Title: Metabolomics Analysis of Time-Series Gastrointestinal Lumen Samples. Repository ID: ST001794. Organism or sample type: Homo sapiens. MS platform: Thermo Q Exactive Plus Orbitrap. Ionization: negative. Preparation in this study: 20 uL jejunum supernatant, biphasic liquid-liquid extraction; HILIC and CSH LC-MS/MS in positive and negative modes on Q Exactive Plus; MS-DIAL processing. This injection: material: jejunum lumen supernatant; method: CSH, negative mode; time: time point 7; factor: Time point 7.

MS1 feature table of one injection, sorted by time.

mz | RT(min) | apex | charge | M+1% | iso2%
357.1586 | 1.37 | 8.6e4 | - | - | -
381.2029 | 1.38 | 3.5e5 | - | - | -
126.9995 | 1.38 | 2.2e5 | - | - | -
172.9606 | 1.38 | 6.7e4 | - | - | -
575.3416 | 1.38 | 6.4e5 | - | - | -
473.1645 | 1.38 | 4.2e5 | - | - | -
313.2159 | 1.38 | 2.1e5 | - | - | -
156.9957 | 1.38 | 1.7e5 | - | - | -
220.0187 | 1.38 | 1.1e5 | - | - | -
197.0471 | 1.38 | 1.0e5 | - | - | -
551.2969 | 1.39 | 7.0e5 | 1 | 36 | 25
205.1582 | 1.39 | 4.4e5 | 1 | 13 | -
137.0258 | 1.39 | 3.6e5 | - | - | -
139.0053 | 1.39 | 3.4e5 | - | - | -
631.4733 | 1.39 | 1.1e5 | - | - | -
638.3255 | 1.39 | 1.0e5 | - | - | -
141.0181 | 1.39 | 7.1e4 | - | - | -
331.2658 | 1.40 | 7.6e5 | - | - | -
166.0312 | 1.40 | 2.7e5 | - | - | -
515.3199 | 1.40 | 1.5e5 | - | - | -
298.1287 | 1.40 | 1.1e5 | - | - | -
293.1744 | 1.41 | 4.5e5 | 1 | 14 | -
239.2000 | 1.41 | 3.1e5 | - | - | -
211.2254 | 1.41 | 1.7e5 | - | - | -
554.5791 | 1.41 | 1.7e5 | - | - | -
213.0181 | 1.41 | 1.3e5 | - | - | -
344.2787 | 1.41 | 1.1e5 | - | - | -
118.0280 | 1.41 | 1.1e5 | - | - | -
463.3262 | 1.41 | 7.9e4 | - | - | -
712.3335 | 1.41 | 7.6e4 | - | - | -
215.0810 | 1.41 | 6.6e4 | - | - | -
537.3285 | 1.41 | 5.5e5 | - | - | -
212.0923 | 1.41 | 5.5e5 | - | - | -
530.2995 | 1.41 | 3.9e5 | 1 | 33 | -
138.5891 | 1.41 | 2.6e5 | - | - | -
358.1496 | 1.41 | 1.7e5 | - | - | -
171.1374 | 1.41 | 1.4e5 | - | - | -
143.1060 | 1.41 | 1.4e5 | - | - | -
138.8398 | 1.41 | 6.7e4 | - | - | -
1049.6748 | 1.42 | 5.4e5 | 1 | 50 | -
739.4096 | 1.42 | 5.1e5 | 1 | 33 | -
138.5857 | 1.42 | 4.3e5 | - | - | -
137.0257 | 1.42 | 3.6e5 | - | - | -
622.3314 | 1.42 | 3.3e5 | 1 | 23 | -
171.1010 | 1.42 | 3.1e5 | - | - | -
187.0958 | 1.42 | 3.1e5 | - | - | -
556.3236 | 1.42 | 2.8e5 | - | - | -
679.3883 | 1.42 | 2.0e5 | - | - | -
138.8368 | 1.42 | 1.5e5 | - | - | -
283.1094 | 1.42 | 1.3e5 | - | - | -
378.2741 | 1.42 | 7.3e4 | - | - | -
215.0667 | 1.42 | 7.1e4 | - | - | -
524.2968 | 1.43 | 2.7e5 | - | - | -
471.3306 | 1.43 | 1.5e5 | - | - | -
332.2689 | 1.43 | 1.4e5 | - | - | -
626.2409 | 1.43 | 1.1e5 | - | - | -
715.3657 | 1.43 | 1.1e5 | - | - | -
491.2370 | 1.44 | 1.6e5 | - | - | -
478.2916 | 1.45 | 2.5e5 | - | - | -
532.2965 | 1.45 | 1.3e5 | - | - | -
391.2236 | 1.45 | 1.1e5 | - | - | -
391.2720 | 1.45 | 7.7e4 | - | - | -
534.2792 | 1.45 | 1.9e5 | - | - | -
505.3734 | 1.45 | 1.2e5 | - | - | -
155.0001 | 1.46 | 3.6e5 | - | - | -
126.9995 | 1.46 | 3.0e5 | - | - | -
421.2019 | 1.46 | 2.8e5 | - | - | -
218.0050 | 1.46 | 1.6e5 | - | - | -
236.9150 | 1.46 | 1.2e5 | - | - | -
377.1949 | 1.47 | 2.5e5 | - | - | -
135.0342 | 1.47 | 2.2e5 | - | - | -
609.4894 | 1.47 | 2.1e5 | - | - | -
395.2449 | 1.47 | 1.8e5 | - | - | -
462.2662 | 1.47 | 1.5e5 | - | - | -
141.0182 | 1.47 | 9.2e4 | - | - | -
172.9519 | 1.47 | 7.4e4 | - | - | -
451.1806 | 1.48 | 6.6e5 | - | - | -
345.2029 | 1.48 | 3.1e5 | - | - | -
335.1745 | 1.48 | 3.0e5 | - | - | -
376.3051 | 1.48 | 1.8e5 | - | - | -
178.9436 | 1.48 | 1.5e5 | - | - | -
237.8698 | 1.48 | 1.4e5 | - | - | -
226.0895 | 1.48 | 1.2e5 | - | - | -
213.1359 | 1.48 | 1.2e5 | - | - | -
623.4136 | 1.48 | 1.1e5 | - | - | -
435.2048 | 1.48 | 1.0e5 | - | - | -
441.2217 | 1.48 | 1.5e5 | - | - | -
281.2473 | 1.49 | 1.2e5 | - | - | -
212.1211 | 1.51 | 9.5e4 | - | - | -
309.2033 | 1.51 | 9.0e4 | - | - | -
116.9708 | 1.52 | 1.8e5 | - | - | -
212.0475 | 1.52 | 1.7e5 | - | - | -
418.9114 | 1.52 | 9.5e4 | - | - | -
121.0277 | 1.52 | 8.7e4 | - | - | -
171.1011 | 1.53 | 4.1e5 | - | - | -
238.8690 | 1.53 | 8.9e4 | - | - | -
212.0957 | 1.53 | 2.5e5 | - | - | -
116.9268 | 1.53 | 1.9e5 | - | - | -
268.9000 | 1.53 | 9.2e4 | - | - | -
210.9303 | 1.54 | 6.4e5 | - | - | -
607.3828 | 1.54 | 2.9e5 | 1 | 36 | -
142.0393 | 1.54 | 7.6e4 | - | - | -
155.9452 | 1.55 | 2.9e5 | - | - | -
395.2184 | 1.55 | 2.3e5 | - | - | -
211.2257 | 1.55 | 2.0e5 | - | - | -
202.9442 | 1.56 | 4.1e5 | - | - | -
487.1807 | 1.56 | 2.4e5 | - | - | -
511.3016 | 1.56 | 1.8e5 | - | - | -
200.9483 | 1.56 | 1.7e5 | - | - | -
215.0802 | 1.56 | 9.4e4 | - | - | -
136.9350 | 1.56 | 9.4e4 | - | - | -
220.9551 | 1.56 | 9.2e4 | - | - | -
463.3263 | 1.56 | 8.7e4 | - | - | -
393.2940 | 1.56 | 6.9e4 | - | - | -
140.9994 | 1.56 | 7.2e5 | - | - | -
409.2034 | 1.56 | 6.1e5 | 1 | 25 | 17
662.3625 | 1.56 | 2.0e5 | - | - | -
582.3402 | 1.56 | 1.1e5 | - | - | -
417.2395 | 1.56 | 1.1e5 | - | - | -
265.2159 | 1.56 | 9.2e4 | - | - | -
566.3439 | 1.57 | 6.0e5 | 1 | 26 | -
201.9480 | 1.57 | 1.7e5 | - | - | -
157.0853 | 1.57 | 1.2e5 | - | - | -
269.2475 | 1.57 | 1.1e5 | - | - | -
506.3225 | 1.58 | 1.2e5 | - | - | -
556.3153 | 1.58 | 1.2e5 | - | - | -
135.0341 | 1.58 | 2.0e5 | - | - | -
439.2713 | 1.58 | 1.0e5 | - | - | -
409.2334 | 1.59 | 2.3e5 | 1 | 22 | -
501.1958 | 1.59 | 2.1e5 | 1 | 26 | -
213.0183 | 1.59 | 1.2e5 | - | - | -
283.2417 | 1.59 | 1.1e5 | - | - | -
215.0810 | 1.59 | 8.6e4 | - | - | -
265.1463 | 1.59 | 7.2e4 | - | - | -
363.2083 | 1.60 | 1.8e5 | - | - | -
423.2192 | 1.60 | 1.2e5 | - | - | -
425.2149 | 1.60 | 1.1e5 | - | - | -
194.9046 | 1.60 | 9.9e4 | - | - | -
164.0449 | 1.60 | 9.0e4 | - | - | -
560.2944 | 1.61 | 1.3e5 | - | - | -
568.3595 | 1.62 | 3.7e5 | 1 | 34 | -
393.2833 | 1.62 | 1.2e5 | - | - | -
242.9841 | 1.62 | 9.3e4 | - | - | -
397.2577 | 1.62 | 4.1e5 | 1 | 24 | -
212.1042 | 1.62 | 1.0e5 | - | - | -
148.1114 | 1.63 | 1.4e5 | - | - | -
114.9346 | 1.64 | 1.6e5 | - | - | -
314.9264 | 1.64 | 2.9e5 | - | - | -
299.0047 | 1.64 | 1.1e5 | - | - | -
418.9114 | 1.64 | 1.1e5 | - | - | -
436.2812 | 1.65 | 2.2e5 | - | - | -
298.1288 | 1.65 | 9.1e4 | - | - | -
137.0258 | 1.67 | 3.7e5 | - | - | -
142.0393 | 1.67 | 1.0e5 | - | - | -
178.9435 | 1.67 | 1.0e5 | - | - | -
361.2580 | 1.67 | 4.9e5 | 1 | 21 | -
409.2034 | 1.67 | 3.4e5 | 1 | 28 | 15
135.0340 | 1.67 | 1.8e5 | - | - | -
395.2184 | 1.67 | 1.6e5 | - | - | -
214.0647 | 1.67 | 1.3e5 | - | - | -
463.3262 | 1.67 | 9.4e4 | - | - | -
487.1805 | 1.68 | 1.2e5 | - | - | -
227.2004 | 1.68 | 9.1e4 | - | - | -
490.2790 | 1.68 | 8.1e4 | - | - | -
336.9084 | 1.69 | 1.1e5 | - | - | -
341.2680 | 1.70 | 2.1e5 | - | - | -
474.8519 | 1.70 | 7.9e4 | - | - | -
489.2754 | 1.71 | 2.6e5 | - | - | -
212.9261 | 1.71 | 2.5e5 | - | - | -
211.2261 | 1.71 | 2.2e5 | - | - | -
118.9678 | 1.71 | 9.2e4 | - | - | -
418.9114 | 1.71 | 9.2e4 | - | - | -
116.9707 | 1.72 | 1.9e5 | - | - | -
135.0340 | 1.72 | 1.7e5 | - | - | -
414.8858 | 1.72 | 1.4e5 | - | - | -
287.9101 | 1.72 | 1.1e5 | - | - | -
212.0514 | 1.72 | 2.4e5 | - | - | -
212.0990 | 1.72 | 1.3e5 | - | - | -
328.9831 | 1.72 | 7.8e4 | - | - | -
370.8669 | 1.72 | 7.8e4 | - | - | -
307.2265 | 1.74 | 3.0e5 | - | - | -
288.9075 | 1.74 | 2.8e5 | - | - | -
212.1024 | 1.74 | 1.5e5 | - | - | -
335.2190 | 1.75 | 1.6e5 | - | - | -
159.9740 | 1.75 | 1.1e5 | - | - | -
349.2035 | 1.75 | 1.0e5 | - | - | -
409.2429 | 1.75 | 8.6e4 | - | - | -
292.9446 | 1.76 | 1.7e5 | - | - | -
209.9331 | 1.76 | 1.5e5 | - | - | -
236.9701 | 1.76 | 1.2e5 | - | - | -
544.3154 | 1.76 | 9.8e4 | - | - | -
554.3440 | 1.76 | 5.7e5 | 1 | 27 | -
650.3625 | 1.76 | 2.0e5 | 1 | 56 | -
494.3233 | 1.76 | 1.8e5 | - | - | -
445.2194 | 1.76 | 1.4e5 | - | - | -
397.2036 | 1.76 | 9.4e4 | - | - | -
505.2529 | 1.76 | 9.3e4 | - | - | -
241.2159 | 1.77 | 6.0e5 | 1 | 22 | -
232.9780 | 1.77 | 4.4e5 | - | - | -
332.2690 | 1.77 | 1.6e5 | - | - | -
